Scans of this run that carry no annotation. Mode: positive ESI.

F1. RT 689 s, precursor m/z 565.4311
158.966: 38.3
226.952: 20.2
252.274: 8.3
287.139: 100.0
294.936: 16.1
362.923: 22.3
430.913: 21.2
563.094: 10.0
563.424: 12.3
565.435: 12.8

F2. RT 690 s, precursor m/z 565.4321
105.070: 12.5
264.268: 13.2
282.322: 15.1
287.139: 100.0
288.139: 51.7
289.149: 18.0
362.926: 14.4
430.915: 20.5
562.406: 12.3
562.436: 15.3

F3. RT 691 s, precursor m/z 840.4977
158.962: 20.1
176.979: 20.6
226.948: 63.9
375.248: 25.8
566.885: 25.8
613.479: 100.0
614.481: 26.3
836.471: 18.3
837.649: 18.8
838.635: 92.6

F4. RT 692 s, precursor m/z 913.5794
158.970: 78.6
226.953: 83.1
469.366: 76.4
631.325: 66.3
650.429: 68.5
659.362: 83.1
779.573: 66.3
909.782: 73.0
911.600: 100.0
911.670: 74.1

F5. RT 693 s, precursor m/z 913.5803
226.955: 11.3
494.574: 6.8
496.567: 6.7
497.315: 6.0
631.325: 8.0
657.349: 10.8
659.362: 13.0
660.362: 7.8
685.374: 12.2
913.587: 100.0

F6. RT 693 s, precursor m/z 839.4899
226.953: 14.0
317.170: 13.2
430.912: 13.4
583.256: 16.0
584.259: 19.7
613.482: 37.9
614.486: 25.5
835.459: 14.0
837.627: 20.6
839.494: 100.0

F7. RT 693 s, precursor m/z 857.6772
226.954: 15.7
307.182: 17.9
449.283: 18.1
559.393: 20.8
583.254: 57.2
584.260: 27.3
589.438: 16.2
605.241: 41.3
855.499: 22.9
857.687: 100.0

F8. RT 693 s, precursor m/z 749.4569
511.270: 100.0
512.275: 45.0
680.469: 36.3
709.382: 23.4
710.380: 12.5
711.372: 22.9
746.846: 19.3
747.529: 13.0
747.849: 19.8
749.461: 88.4

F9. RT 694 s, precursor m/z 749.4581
493.259: 8.4
511.270: 90.4
512.270: 14.8
680.451: 12.2
704.506: 7.3
711.374: 17.7
745.854: 8.9
746.850: 9.0
747.851: 16.1
749.464: 100.0

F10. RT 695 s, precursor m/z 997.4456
226.954: 46.0
522.608: 31.5
574.512: 31.5
575.515: 53.0
861.480: 100.0
862.477: 56.0
863.482: 33.0
951.441: 28.0
993.735: 30.5
997.457: 72.5

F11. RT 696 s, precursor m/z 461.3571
123.043: 8.4
171.919: 3.8
226.950: 12.8
401.338: 56.2
402.343: 12.9
457.326: 3.1
458.318: 4.2
458.461: 3.1
459.271: 3.2
461.361: 100.0

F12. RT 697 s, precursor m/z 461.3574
123.042: 12.7
158.964: 4.2
226.952: 7.4
401.339: 79.8
402.342: 25.6
403.343: 4.5
458.432: 3.6
459.345: 3.9
459.464: 4.1
461.360: 100.0

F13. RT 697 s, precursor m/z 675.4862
348.253: 5.5
435.281: 18.9
436.274: 5.8
588.462: 8.5
589.462: 9.4
607.543: 6.1
636.424: 9.2
657.478: 6.6
673.611: 4.9
675.492: 100.0

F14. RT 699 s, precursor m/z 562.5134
362.929: 6.6
547.516: 2.5
559.383: 5.8
559.466: 3.9
559.509: 2.6
559.565: 2.9
560.392: 5.6
560.508: 6.9
560.637: 2.4
562.520: 100.0

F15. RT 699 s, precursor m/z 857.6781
226.950: 27.7
270.987: 15.4
378.272: 16.6
583.254: 75.1
584.266: 37.5
585.253: 15.4
605.241: 26.1
606.240: 21.5
854.577: 14.6
857.683: 100.0

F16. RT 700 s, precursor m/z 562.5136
226.951: 4.2
362.925: 2.8
546.520: 3.8
559.380: 5.2
559.451: 3.4
559.562: 3.8
560.402: 5.9
560.433: 2.7
560.501: 5.3
562.519: 100.0

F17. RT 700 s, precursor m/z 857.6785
301.210: 22.5
323.198: 19.7
459.341: 21.8
583.255: 100.0
584.260: 21.8
605.238: 53.2
755.600: 18.0
854.601: 21.2
855.656: 28.4
857.690: 99.4

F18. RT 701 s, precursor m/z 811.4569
226.952: 14.0
555.224: 22.3
556.226: 18.2
583.256: 23.0
584.256: 16.0
807.150: 9.3
808.577: 10.3
809.529: 10.2
809.630: 9.3
811.461: 100.0

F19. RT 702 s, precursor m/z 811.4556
146.116: 7.6
270.982: 9.7
555.216: 18.7
556.209: 8.2
583.249: 19.4
584.253: 10.1
723.536: 10.4
809.628: 10.7
809.704: 9.2
811.462: 100.0

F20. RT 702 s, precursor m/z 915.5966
158.967: 7.2
279.197: 9.9
363.191: 6.6
430.901: 6.6
437.222: 7.0
494.564: 16.7
515.323: 7.4
861.509: 6.4
913.588: 12.1
915.596: 100.0

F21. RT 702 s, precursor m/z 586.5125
190.114: 7.7
249.234: 7.7
303.169: 6.7
318.297: 7.7
416.377: 7.5
472.923: 6.7
562.572: 8.2
566.434: 7.2
584.514: 7.0
586.516: 100.0

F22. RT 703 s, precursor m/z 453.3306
123.118: 8.6
146.111: 8.2
173.084: 8.4
187.036: 25.0
252.880: 7.1
318.993: 8.6
355.183: 8.4
414.269: 9.5
451.340: 8.2
453.333: 100.0

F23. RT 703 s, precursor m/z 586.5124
135.120: 8.3
191.092: 6.8
257.206: 6.8
348.288: 6.8
507.322: 7.4
527.420: 7.6
547.524: 7.4
552.688: 10.0
584.396: 9.5
586.512: 100.0

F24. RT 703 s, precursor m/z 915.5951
226.946: 9.0
237.222: 6.7
349.176: 6.6
494.561: 11.0
495.569: 8.7
515.324: 7.4
642.424: 6.7
912.672: 7.4
913.580: 13.0
915.595: 100.0

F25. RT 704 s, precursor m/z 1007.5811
158.959: 9.9
226.950: 13.7
586.506: 16.0
627.379: 7.2
861.466: 8.1
937.404: 7.4
939.597: 100.0
940.594: 54.8
941.601: 16.1
942.606: 9.6

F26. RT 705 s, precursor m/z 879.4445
583.260: 10.7
811.463: 56.9
812.453: 26.0
814.513: 7.9
875.671: 11.8
876.615: 11.1
876.710: 8.7
877.453: 11.5
877.699: 8.1
879.449: 100.0

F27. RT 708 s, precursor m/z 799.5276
226.951: 16.4
497.311: 25.8
498.318: 13.9
543.332: 26.2
664.449: 17.3
713.537: 15.0
796.679: 14.6
797.538: 13.5
797.609: 13.0
799.532: 100.0

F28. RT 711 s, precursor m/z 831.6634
207.098: 9.8
291.189: 9.8
501.354: 13.5
502.356: 10.7
523.479: 10.1
545.351: 9.1
729.568: 65.6
730.568: 31.7
829.668: 13.6
831.670: 100.0

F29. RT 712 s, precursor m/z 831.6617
473.331: 15.0
500.400: 11.6
501.357: 22.8
502.379: 12.9
585.463: 12.2
729.565: 58.2
730.570: 37.8
731.571: 14.4
829.446: 12.7
831.674: 100.0

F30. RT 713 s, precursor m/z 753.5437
279.196: 8.2
313.274: 10.0
497.311: 16.2
498.312: 10.3
621.413: 10.9
709.372: 14.1
710.383: 9.3
749.514: 12.0
751.618: 8.0
753.552: 100.0

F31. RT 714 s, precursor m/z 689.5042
409.198: 12.0
602.478: 10.9
620.430: 26.4
621.418: 26.2
685.433: 11.1
685.513: 10.0
686.449: 20.9
687.530: 22.9
687.592: 10.7
689.506: 100.0

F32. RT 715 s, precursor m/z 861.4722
226.952: 8.5
566.885: 7.1
583.254: 18.3
584.258: 8.3
607.239: 7.5
857.685: 33.9
858.630: 8.3
858.685: 34.7
859.692: 20.1
861.477: 100.0

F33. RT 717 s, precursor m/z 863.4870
226.952: 11.4
583.247: 56.6
584.247: 19.4
606.241: 13.7
607.252: 19.4
757.579: 17.8
859.685: 17.0
861.471: 73.5
861.563: 12.1
863.491: 100.0

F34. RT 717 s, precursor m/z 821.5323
430.925: 10.6
469.274: 9.0
497.309: 12.8
571.473: 9.4
621.414: 8.9
753.547: 100.0
754.546: 48.1
755.550: 16.9
777.546: 11.4
819.552: 10.2

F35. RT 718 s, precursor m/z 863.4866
226.950: 16.3
294.942: 10.5
362.914: 10.6
583.250: 34.2
859.694: 11.9
860.705: 19.8
861.477: 51.9
861.650: 11.4
861.718: 11.9
863.492: 100.0

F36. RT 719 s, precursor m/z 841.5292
226.947: 21.8
294.938: 14.8
566.894: 17.1
614.486: 16.3
615.491: 21.4
702.862: 26.6
779.566: 15.2
837.530: 15.0
839.488: 18.9
841.533: 100.0

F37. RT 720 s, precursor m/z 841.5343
226.960: 20.8
294.938: 14.7
377.261: 16.4
430.915: 24.3
702.868: 18.5
779.562: 18.3
838.487: 20.4
839.489: 14.9
839.637: 15.7
841.543: 100.0

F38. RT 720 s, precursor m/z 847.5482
498.303: 17.2
522.597: 12.3
523.324: 19.4
779.563: 100.0
780.567: 79.6
811.456: 13.3
818.146: 12.1
829.629: 13.1
843.556: 15.8
845.639: 13.3

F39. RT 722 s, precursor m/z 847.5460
226.954: 7.2
523.323: 10.2
775.535: 17.9
776.534: 13.6
777.544: 8.0
779.561: 100.0
780.564: 39.5
781.562: 11.4
797.523: 7.1
811.476: 8.0

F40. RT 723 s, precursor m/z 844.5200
497.305: 9.5
498.313: 7.4
523.325: 19.3
775.531: 28.5
776.530: 14.2
777.547: 12.2
779.562: 100.0
780.567: 24.4
781.573: 11.4
841.544: 7.0

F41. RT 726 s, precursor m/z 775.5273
313.270: 37.8
339.288: 27.7
494.559: 14.9
497.308: 84.1
523.323: 100.0
593.332: 15.9
637.412: 19.7
771.643: 17.4
772.988: 16.4
775.528: 52.4

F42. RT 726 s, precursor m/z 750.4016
494.557: 9.4
709.377: 100.0
710.384: 57.2
711.380: 59.3
712.386: 13.7
746.614: 8.9
746.839: 18.2
747.521: 11.2
747.844: 18.8
748.600: 11.1

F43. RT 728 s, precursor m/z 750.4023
653.301: 7.1
694.352: 10.9
696.351: 6.3
709.381: 100.0
710.384: 60.0
711.383: 46.2
712.375: 22.8
713.387: 7.9
746.595: 8.7
746.865: 6.1

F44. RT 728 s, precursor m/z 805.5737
146.119: 23.3
147.119: 21.6
236.146: 25.0
280.209: 22.0
317.230: 27.6
362.924: 40.1
555.222: 56.9
583.252: 73.7
668.469: 20.7
805.574: 100.0

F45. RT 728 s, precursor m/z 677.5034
132.993: 11.7
203.038: 10.1
348.250: 10.1
373.279: 11.9
435.278: 17.3
436.285: 12.9
590.489: 13.6
674.467: 16.0
675.480: 25.5
677.511: 100.0

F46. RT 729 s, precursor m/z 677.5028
135.053: 11.1
200.954: 14.4
435.282: 21.3
436.284: 18.7
590.479: 26.5
634.547: 11.5
659.498: 12.8
674.586: 13.0
675.490: 22.4
677.507: 100.0

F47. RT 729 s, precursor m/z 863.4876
226.951: 21.3
317.172: 17.1
517.312: 16.4
583.251: 29.6
813.654: 15.8
859.697: 27.2
860.628: 19.7
861.471: 17.8
861.651: 20.8
863.495: 100.0

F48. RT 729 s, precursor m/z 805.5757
146.118: 43.4
226.949: 12.6
430.913: 11.2
524.322: 11.4
549.345: 20.7
550.346: 13.1
555.218: 25.2
583.257: 20.8
634.903: 10.9
805.577: 100.0

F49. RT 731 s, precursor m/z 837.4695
226.952: 100.0
329.033: 21.2
581.230: 18.1
583.254: 30.5
615.498: 13.5
637.403: 13.2
699.485: 16.1
702.865: 25.8
833.679: 15.2
837.474: 43.5

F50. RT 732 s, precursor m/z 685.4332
685.438: 100.0

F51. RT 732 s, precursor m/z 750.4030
685.434: 6.0
686.430: 4.4
693.344: 4.4
695.355: 3.9
709.380: 100.0
710.383: 56.4
711.378: 42.0
712.380: 21.6
713.387: 5.2
750.408: 3.4

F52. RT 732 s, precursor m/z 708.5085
226.951: 18.7
439.205: 30.0
495.265: 81.5
496.267: 24.3
551.327: 68.2
552.330: 21.7
637.400: 14.1
663.452: 61.0
664.460: 26.1
708.508: 100.0

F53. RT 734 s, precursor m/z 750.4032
685.433: 9.8
686.439: 4.4
693.346: 3.2
694.339: 2.8
695.347: 3.3
709.378: 100.0
710.382: 42.4
711.379: 61.7
712.380: 18.2
750.411: 6.0

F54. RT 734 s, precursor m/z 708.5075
439.198: 23.2
495.264: 96.6
496.267: 42.4
497.271: 14.1
551.326: 61.3
607.392: 19.3
663.450: 55.7
664.451: 40.6
706.472: 20.0
708.509: 100.0

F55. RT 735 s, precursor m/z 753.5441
685.434: 24.6
686.439: 12.2
687.439: 3.5
693.348: 3.8
709.379: 100.0
710.381: 64.4
711.378: 91.1
712.380: 31.8
713.380: 8.8
753.548: 84.9

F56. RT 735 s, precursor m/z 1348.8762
491.051: 2.6
664.457: 2.3
684.009: 3.6
685.432: 100.0
685.572: 2.3
686.437: 45.9
687.444: 10.0
688.438: 6.9
754.535: 2.3
1348.881: 14.9

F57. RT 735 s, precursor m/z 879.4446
216.917: 14.1
217.105: 51.3
555.220: 28.4
811.456: 100.0
812.464: 32.3
813.459: 26.0
876.486: 24.6
876.586: 14.1
876.626: 16.2
879.449: 53.6

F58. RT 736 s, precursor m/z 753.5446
685.437: 15.1
686.434: 6.2
693.343: 4.0
695.340: 3.3
709.378: 83.3
710.381: 58.6
711.379: 90.6
712.382: 39.4
713.384: 9.7
753.547: 100.0

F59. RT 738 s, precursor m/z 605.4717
223.097: 9.3
249.106: 8.0
262.272: 8.1
268.308: 7.6
281.096: 7.6
370.229: 16.4
488.890: 7.6
602.771: 10.6
603.402: 15.9
605.473: 100.0

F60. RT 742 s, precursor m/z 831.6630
207.106: 17.5
226.951: 18.1
349.235: 10.4
501.342: 16.0
617.474: 13.0
693.576: 11.0
729.563: 30.7
730.558: 19.6
814.666: 10.9
831.668: 100.0

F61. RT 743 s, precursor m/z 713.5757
226.993: 5.0
362.928: 6.6
399.201: 4.6
446.899: 4.8
583.516: 5.9
693.649: 6.3
710.609: 4.6
711.377: 4.8
711.505: 9.2
713.579: 100.0

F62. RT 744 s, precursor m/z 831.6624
195.100: 11.4
226.948: 15.5
377.269: 12.9
501.359: 16.0
522.383: 22.7
545.454: 10.9
729.565: 41.4
730.559: 29.0
731.560: 15.2
831.666: 100.0

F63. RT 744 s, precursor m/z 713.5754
226.953: 5.3
435.249: 4.4
576.539: 4.3
709.517: 4.8
710.479: 4.1
710.576: 5.0
710.615: 4.3
711.448: 5.3
711.495: 6.7
713.581: 100.0

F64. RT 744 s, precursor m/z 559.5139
158.960: 7.3
203.056: 4.6
226.950: 5.2
279.196: 5.8
280.191: 5.3
556.844: 4.7
556.877: 5.1
557.338: 4.6
557.465: 8.7
559.519: 100.0

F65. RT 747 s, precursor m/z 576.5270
262.269: 5.9
326.270: 5.8
439.147: 8.1
553.997: 5.3
573.360: 6.4
573.393: 8.3
574.399: 10.3
574.448: 6.6
574.513: 16.4
576.533: 100.0

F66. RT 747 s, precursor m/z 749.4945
494.560: 13.3
511.271: 18.7
709.379: 100.0
710.390: 70.3
711.380: 54.0
712.384: 14.6
746.844: 23.0
747.544: 11.6
747.595: 10.6
749.496: 20.7

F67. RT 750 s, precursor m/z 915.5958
226.952: 19.3
253.112: 7.7
362.920: 9.4
438.519: 8.8
659.364: 41.7
660.369: 9.5
661.390: 9.6
753.540: 9.9
913.672: 7.7
915.608: 100.0

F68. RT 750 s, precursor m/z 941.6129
226.951: 40.7
430.910: 14.0
466.527: 16.1
522.601: 13.6
659.356: 13.6
702.861: 12.4
758.828: 11.8
770.844: 16.3
938.821: 11.8
941.619: 100.0

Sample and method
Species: Cyanobacteria
MS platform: maXis
Preparation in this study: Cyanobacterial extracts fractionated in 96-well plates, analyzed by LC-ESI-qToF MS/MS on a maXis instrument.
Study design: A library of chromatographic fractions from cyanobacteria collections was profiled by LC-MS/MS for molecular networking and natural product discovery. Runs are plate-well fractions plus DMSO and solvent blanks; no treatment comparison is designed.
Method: LC-ESI-qToF MS/MS, maXis
Project: Cyanobacteria
Accession: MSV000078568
